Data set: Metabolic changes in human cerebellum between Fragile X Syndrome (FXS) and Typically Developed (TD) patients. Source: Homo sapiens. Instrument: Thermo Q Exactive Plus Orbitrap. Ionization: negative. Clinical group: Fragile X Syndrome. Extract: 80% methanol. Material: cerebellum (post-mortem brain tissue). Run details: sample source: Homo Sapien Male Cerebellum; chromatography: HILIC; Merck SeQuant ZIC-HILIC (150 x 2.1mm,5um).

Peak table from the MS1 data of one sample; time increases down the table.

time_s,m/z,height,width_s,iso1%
883,116.932,2.7e4,16,-
883,124.039,1.9e4,9,-
884,170.081,1.9e4,13,-
886,91.029,1.5e5,25,-
886,131.035,1.2e5,6,-
886,189.077,1.1e5,6,-
886,186.078,1.0e5,9,-
886,107.024,8.1e4,10,-
886,216.089,6.6e4,10,-
886,160.051,6.3e4,9,-
886,198.078,6.0e4,15,-
886,144.056,5.8e4,4,-
886,173.046,5.7e4,6,-
886,172.062,5.7e4,9,-
886,177.077,5.5e4,9,-
886,146.035,4.9e4,9,-
886,146.071,4.6e4,6,-
886,119.024,4.5e4,9,-
886,93.008,4.4e4,4,-
886,174.067,3.8e4,7,-
886,111.055,3.2e4,42,-
886,72.008,3.2e4,48,-
886,200.057,2.8e4,4,-
886,115.050,2.8e4,25,-
886,161.082,2.7e4,7,-
886,142.050,2.7e4,9,-
886,96.055,2.6e4,16,-
886,138.030,2.6e4,7,-
886,151.050,2.5e4,10,-
886,229.084,2.3e4,4,-
886,230.105,2.2e4,4,-
886,255.100,2.1e4,4,-
886,158.089,1.8e4,22,-
886,230.068,1.7e4,4,-
886,223.073,1.7e4,6,-
886,239.105,1.7e4,4,-
886,213.113,1.7e4,7,-
886,267.100,1.6e4,4,-
886,224.094,1.6e4,4,-
887,134.894,1.5e5,31,-
887,191.019,2.0e4,22,-
887,85.998,1.7e4,16,-
889,115.920,2.0e4,12,-
889,136.039,1.6e4,6,-
890,143.070,1.6e5,19,-
890,131.035,1.2e5,6,-
890,214.072,3.2e4,15,-
890,135.055,3.0e4,10,-
890,134.071,2.7e4,9,-
890,99.044,2.5e4,57,-
890,138.019,2.2e4,32,-
890,152.071,1.9e4,10,-
890,96.976,1.8e4,16,-
892,84.008,1.5e5,42,-
892,162.959,8.2e4,22,-
892,201.113,2.4e4,15,-
892,150.001,2.0e4,23,-
892,197.118,1.9e4,7,-
893,215.906,2.9e4,36,-
893,183.138,2.7e4,42,-
893,87.019,2.1e4,36,-
893,142.086,1.9e4,9,-
893,187.133,1.8e4,13,-
895,137.940,2.2e4,13,-
896,99.008,2.6e4,80,-
896,200.093,1.7e4,9,-
896,251.105,1.6e4,4,-
897,74.023,8.3e4,344,-
897,131.035,8.1e4,7,-
897,206.163,2.7e4,38,-
897,123.019,2.6e4,6,-
897,183.102,2.5e4,22,-
897,116.034,2.3e4,6,-
897,220.101,2.1e4,4,-
897,90.026,2.0e4,15,-
897,143.034,1.8e4,7,-
897,151.050,1.8e4,9,-
897,184.134,1.7e4,25,-
899,115.003,3.4e4,17,-
899,93.017,1.9e4,10,-
900,180.957,2.8e4,15,-
900,137.023,1.8e4,13,-
902,87.019,2.7e4,13,-
902,141.055,2.1e4,19,-
902,232.084,1.8e4,6,-
902,197.154,1.8e4,9,-
902,82.960,1.8e4,6,-
902,141.066,1.6e4,6,-
903,216.904,2.5e4,13,-
903,116.923,2.4e4,12,-
903,92.020,2.0e4,19,-
903,201.113,1.9e4,15,-
903,83.013,1.7e4,19,-
905,97.028,4.0e4,10,-
905,127.039,1.9e4,12,-
905,158.089,1.7e4,9,-
905,176.907,1.6e4,7,-
906,129.055,1.6e5,19,-
906,213.143,2.0e4,16,-
906,196.062,1.8e4,7,-
906,157.129,1.8e4,15,-
906,183.067,1.7e4,17,-
906,118.950,1.7e4,16,-
908,116.932,2.9e4,22,-
908,137.939,2.0e4,19,-
908,133.059,1.9e4,6,-
909,131.035,1.4e5,6,-
909,150.066,8.2e4,19,-
909,138.066,4.0e4,12,-
909,123.019,2.8e4,6,-
909,134.071,2.7e4,10,-
909,165.077,2.4e4,6,-
909,176.046,2.2e4,6,-
909,125.060,1.9e4,12,-
909,226.073,1.8e4,6,-
909,136.039,1.7e4,12,-
909,85.998,1.6e4,17,-
910,98.023,1.5e5,368,-
910,164.954,2.6e4,86,-
912,140.071,3.1e4,62,-
912,302.022,3.0e4,23,-
912,182.864,2.2e4,20,-
912,170.081,1.8e4,7,-
912,152.071,1.8e4,17,-
913,135.055,3.4e4,10,-
913,116.034,1.7e4,6,-
915,168.049,3.5e4,206,-
915,72.008,2.7e4,42,-
915,192.911,2.7e4,55,-
915,119.060,1.9e4,12,-
916,131.035,1.1e5,7,-
916,109.941,3.3e4,216,-
916,111.044,3.2e4,45,-
916,135.030,2.9e4,6,-
916,243.100,2.2e4,3,-
916,215.906,2.2e4,6,-
916,114.055,1.9e4,10,-
916,155.045,1.9e4,9,-
916,174.078,1.8e4,6,-
918,167.071,1.7e4,7,-
919,101.060,1.5e5,65,-
919,97.028,3.6e4,17,-
919,136.039,2.1e4,6,-
919,83.013,2.0e4,15,-
919,184.134,1.7e4,7,-
921,172.970,2.5e4,93,-
921,103.998,2.5e4,76,-
921,96.959,2.4e4,54,-
921,127.039,2.2e4,32,-
921,156.066,2.1e4,12,-
921,213.143,1.9e4,9,-
921,142.050,1.9e4,9,-
921,250.037,1.7e4,15,-
921,110.999,1.7e4,13,-
922,237.089,2.5e4,4,-
922,165.077,2.4e4,16,-
922,242.105,2.1e4,9,-
922,157.129,1.7e4,6,-
922,135.894,1.6e4,22,-
924,141.055,2.5e4,25,-
924,138.019,2.0e4,17,-
924,139.075,1.9e4,23,-
925,150.066,1.1e5,7,-
925,93.008,5.6e4,9,-
925,116.024,5.2e4,16,-
925,225.089,3.3e4,4,-
925,229.084,2.9e4,7,-
925,191.093,2.6e4,10,-
925,200.057,2.5e4,6,-
925,108.038,2.3e4,7,-
925,241.084,2.3e4,7,-
925,98.035,2.1e4,10,-
925,250.948,1.8e4,19,-
925,108.044,1.7e4,17,-
925,230.068,1.6e4,7,-
925,96.055,1.6e4,6,-
926,125.060,2.2e4,15,-
926,150.001,2.1e4,22,-
926,218.864,1.8e4,15,-
928,143.070,1.5e5,46,-
928,134.984,1.7e4,10,-
929,122.032,3.2e4,28,-
929,116.923,2.2e4,9,-
929,201.113,2.1e4,17,-
929,159.127,1.6e4,22,-
931,134.071,3.9e4,35,-
931,176.046,2.3e4,7,-
931,220.101,1.6e4,6,-
932,131.035,1.1e5,9,-
932,191.057,3.7e4,22,-
932,205.073,3.2e4,10,-
932,174.066,2.8e4,7,-
932,178.061,2.5e4,9,-
932,108.055,2.4e4,15,-
932,243.100,2.3e4,10,-
932,199.062,2.3e4,7,-
932,115.920,2.1e4,10,-
932,183.067,2.0e4,6,-
932,237.090,2.0e4,7,-
932,96.055,2.0e4,9,-
932,232.084,1.9e4,16,-
933,230.104,2.2e4,7,-
934,150.066,8.0e4,6,-
934,198.078,4.8e4,19,-
934,138.066,4.2e4,7,-
934,201.078,3.6e4,6,-
934,146.071,3.6e4,9,-
934,214.073,3.5e4,9,-
934,228.089,3.5e4,9,-
934,210.078,3.3e4,20,-
934,161.082,2.9e4,6,-
934,182.864,2.3e4,16,-
934,99.044,2.1e4,22,-
934,142.050,2.1e4,39,-
934,127.014,1.9e4,36,-
934,200.173,1.9e4,12,-
934,153.030,1.8e4,7,-
934,187.133,1.6e4,7,-
935,226.073,2.1e4,7,-
935,157.129,1.9e4,20,-
935,218.864,1.6e4,6,-
937,116.932,2.9e4,29,-
937,152.071,2.1e4,20,-
937,118.950,1.9e4,10,-
937,85.998,1.8e4,12,-
937,191.107,1.7e4,6,-
938,88.039,1.1e5,164,-
938,156.066,2.1e4,9,-
940,131.035,6.8e4,6,-
940,135.894,2.0e4,6,-
940,192.854,2.0e4,6,-
940,125.060,1.8e4,13,-
942,197.154,2.1e4,12,-
942,150.001,2.0e4,10,-
942,137.023,1.6e4,9,-
944,151.050,4.8e4,10,-
944,97.028,3.4e4,7,-
944,213.089,3.0e4,7,-
944,165.077,3.0e4,12,-
944,137.939,2.5e4,20,-
944,237.090,2.1e4,4,-
944,223.073,2.0e4,4,-
944,167.071,2.0e4,7,-
944,168.922,1.9e4,26,-
944,170.996,1.8e4,6,-
944,230.068,1.8e4,10,-
944,114.055,1.6e4,10,-
947,179.057,2.9e4,12,-
947,162.078,2.6e4,7,-
947,206.163,2.5e4,57,-
947,191.019,2.3e4,41,-
947,199.073,2.2e4,6,-
947,184.134,1.9e4,12,-
948,143.070,1.5e5,9,-
948,157.051,1.1e5,9,-
948,150.066,9.9e4,9,-
948,172.062,7.1e4,10,-
948,202.073,6.5e4,15,-
948,198.078,6.3e4,9,-
948,144.056,5.6e4,9,-
948,164.046,5.5e4,9,-
948,216.089,5.2e4,9,-
948,138.066,4.6e4,20,-
948,184.062,4.5e4,7,-
948,150.030,4.5e4,12,-
948,116.024,4.2e4,19,-
948,123.019,3.7e4,32,-
948,135.030,3.6e4,6,-
948,160.062,3.2e4,16,-
948,183.067,2.7e4,7,-
948,116.923,2.6e4,15,-
948,151.061,2.5e4,6,-
948,161.082,2.3e4,7,-
948,182.864,1.8e4,16,-
948,115.920,1.7e4,7,-
948,141.029,1.6e4,9,-
948,207.088,1.6e4,7,-
950,140.071,2.6e4,26,-
950,138.019,2.1e4,29,-
950,126.030,2.0e4,19,-
950,139.006,1.7e4,7,-
950,224.094,1.6e4,6,-
951,116.932,2.6e4,20,-
951,144.066,2.3e4,7,-
951,99.044,2.1e4,16,-
951,157.129,2.0e4,17,-
951,83.012,1.6e4,6,-
953,182.854,3.3e4,109,-
953,136.039,1.7e4,10,-
953,192.854,1.7e4,13,-
953,230.872,1.7e4,7,-
953,186.157,1.6e4,6,-
954,93.008,6.4e4,6,-
954,214.073,4.7e4,12,-
954,228.089,4.7e4,3,-
954,179.057,2.8e4,7,-
954,166.858,2.5e4,35,-
954,232.084,2.5e4,10,-
954,255.100,2.5e4,4,-
954,239.105,2.5e4,4,-
954,229.084,2.4e4,4,-
954,137.046,2.2e4,10,-
954,167.070,2.0e4,7,-
954,267.100,1.7e4,6,-
954,140.977,1.7e4,7,-
954,246.100,1.6e4,6,-
954,201.113,1.6e4,13,-
957,131.035,7.0e4,4,-
957,115.050,3.4e4,29,-
957,144.066,2.7e4,20,-
957,218.864,2.0e4,6,-
957,106.917,1.7e4,6,-
957,170.081,1.7e4,19,-
958,147.028,2.3e4,25,-
958,135.894,1.8e4,7,-
958,187.133,1.7e4,17,-
960,140.965,2.8e4,26,-
960,74.989,2.2e4,28,-
960,127.014,1.8e4,10,-
960,141.066,1.6e4,6,-
961,137.939,1.9e4,19,-
961,83.013,1.9e4,20,-
963,127.050,3.6e4,4,-
963,225.089,3.4e4,6,-
963,165.077,3.2e4,10,-
963,164.082,2.7e4,10,-
963,243.100,2.4e4,4,-
963,226.073,2.3e4,4,-
963,220.101,2.2e4,11,-
963,229.084,2.0e4,6,-
963,133.065,2.0e4,13,-
963,114.055,1.6e4,12,-
964,112.050,1.8e4,10,-
964,152.071,1.7e4,17,-
966,97.028,2.9e4,7,-
966,184.134,1.7e4,6,-
966,151.076,1.6e4,9,-
967,126.030,2.8e4,15,-
967,108.044,2.7e4,23,-
967,177.041,2.3e4,7,-
967,241.084,2.0e4,4,-
967,197.154,2.0e4,23,-
967,156.066,2.0e4,17,-
967,191.093,2.0e4,7,-
967,162.030,1.9e4,6,-
967,239.105,1.8e4,4,-
969,131.035,1.4e5,7,-
969,93.008,5.6e4,10,-
969,133.040,4.6e4,12,-
969,193.072,4.3e4,10,-
969,210.078,3.1e4,13,-
969,116.923,2.2e4,6,-
969,136.039,1.9e4,7,-
969,170.081,1.7e4,7,-
969,118.950,1.6e4,10,-
970,127.039,2.6e4,28,-
970,99.007,2.2e4,7,-
973,143.070,1.6e5,22,-
973,158.046,4.2e4,15,-
973,183.138,2.5e4,26,-
973,226.073,2.3e4,9,-
973,269.116,2.1e4,6,-
973,172.969,1.7e4,6,-
973,254.105,1.6e4,4,-
974,150.066,1.2e5,13,-
974,147.067,1.2e5,7,-
974,202.073,1.1e5,7,-
974,160.051,8.4e4,16,-
974,133.040,7.1e4,4,-
974,178.061,6.3e4,7,-
974,144.056,6.2e4,17,-
974,228.089,5.8e4,5,-
974,190.073,5.7e4,15,-
974,216.089,5.6e4,17,-
974,243.100,2.9e4,4,-
974,223.073,2.5e4,4,-
974,92.020,1.8e4,12,-
974,257.116,1.7e4,4,-
974,268.096,1.6e4,6,-
976,133.065,2.1e4,6,-
976,250.037,1.8e4,22,-
977,214.898,3.5e4,20,-
977,158.089,2.9e4,12,-
979,127.014,2.8e4,12,-
979,103.998,2.3e4,6,-
979,156.066,2.3e4,10,-
979,237.090,2.1e4,4,-
979,147.027,2.0e4,16,-
979,244.084,2.0e4,12,-
979,253.084,1.9e4,4,-
979,227.069,1.8e4,4,-
980,216.904,2.7e4,22,-
980,206.163,2.5e4,16,-
980,125.060,1.9e4,7,-
983,220.084,2.9e4,3,-
983,237.089,2.6e4,6,-
983,231.089,2.4e4,4,-
983,252.100,2.2e4,4,-
983,90.026,2.2e4,7,-
983,170.118,2.1e4,7,-
983,259.095,1.9e4,4,-
983,221.068,1.9e4,3,-
983,224.094,1.8e4,4,-
983,234.099,1.8e4,6,-
983,227.069,1.8e4,4,-
983,257.116,1.7e4,4,-
983,264.101,1.6e4,4,-
985,176.082,2.3e4,7,-
985,141.055,2.3e4,29,-
985,239.069,1.7e4,4,-
985,307.857,1.7e4,7,-
